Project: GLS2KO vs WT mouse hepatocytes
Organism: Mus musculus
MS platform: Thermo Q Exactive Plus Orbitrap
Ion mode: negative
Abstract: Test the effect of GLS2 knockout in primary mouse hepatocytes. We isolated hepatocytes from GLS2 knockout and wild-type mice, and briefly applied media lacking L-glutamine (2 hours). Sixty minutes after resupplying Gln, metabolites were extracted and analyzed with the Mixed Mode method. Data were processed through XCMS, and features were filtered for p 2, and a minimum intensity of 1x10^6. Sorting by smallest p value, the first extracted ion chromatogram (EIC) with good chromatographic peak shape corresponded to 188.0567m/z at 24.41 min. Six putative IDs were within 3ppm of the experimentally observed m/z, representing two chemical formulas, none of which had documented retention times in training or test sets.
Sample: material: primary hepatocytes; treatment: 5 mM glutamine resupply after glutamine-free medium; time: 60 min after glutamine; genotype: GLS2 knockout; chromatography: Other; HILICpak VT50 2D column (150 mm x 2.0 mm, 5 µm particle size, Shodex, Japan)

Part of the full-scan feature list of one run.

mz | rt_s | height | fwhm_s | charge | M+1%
600.7068 | 420 | 8.3e4 | 11 | - | -
610.7379 | 420 | 7.6e4 | 10 | - | -
620.7660 | 420 | 7.5e4 | 9 | - | -
596.7132 | 420 | 6.8e4 | 7 | - | -
726.6550 | 420 | 6.5e4 | 8 | - | -
528.7243 | 420 | 6.1e4 | 10 | - | -
792.6471 | 420 | 5.7e4 | 5 | - | -
734.6872 | 420 | 5.7e4 | 9 | - | -
736.6839 | 420 | 5.3e4 | 9 | - | -
724.6587 | 420 | 5.3e4 | 9 | - | -
254.8172 | 420 | 5.2e4 | 6 | - | -
664.7011 | 420 | 4.9e4 | 7 | - | -
716.6270 | 420 | 4.8e4 | 8 | - | -
602.7035 | 420 | 4.6e4 | 4 | - | -
714.6297 | 420 | 4.5e4 | 8 | - | -
794.6437 | 420 | 3.8e4 | 5 | - | -
292.8526 | 420 | 3.8e4 | 11 | - | -
253.8092 | 420 | 3.8e4 | 5 | - | -
612.7346 | 420 | 3.6e4 | 8 | - | -
728.6521 | 420 | 3.6e4 | 6 | - | -
670.6924 | 420 | 3.5e4 | 7 | - | -
784.6150 | 420 | 3.4e4 | 4 | - | -
486.7859 | 420 | 3.0e4 | 5 | - | -
678.7269 | 422 | 8.1e4 | 9 | - | -
674.7322 | 422 | 4.5e4 | 11 | - | -
802.6751 | 422 | 4.3e4 | 8 | - | -
232.8969 | 423 | 1.3e5 | 18 | - | -
426.8310 | 423 | 9.8e4 | 15 | - | -
606.7417 | 423 | 7.3e4 | 10 | - | -
742.7185 | 423 | 3.8e4 | 9 | - | -
628.7981 | 424 | 1.9e5 | 9 | - | -
686.7581 | 424 | 1.2e5 | 11 | - | -
684.7612 | 424 | 1.1e5 | 9 | - | -
616.7725 | 424 | 1.1e5 | 13 | - | -
754.7469 | 424 | 1.0e5 | 8 | - | -
744.7159 | 424 | 8.8e4 | 9 | - | -
494.8180 | 424 | 7.5e4 | 12 | - | -
113.0030 | 424 | 7.4e4 | 6 | - | -
562.8062 | 424 | 6.8e4 | 11 | - | -
436.8597 | 424 | 6.1e4 | 10 | - | -
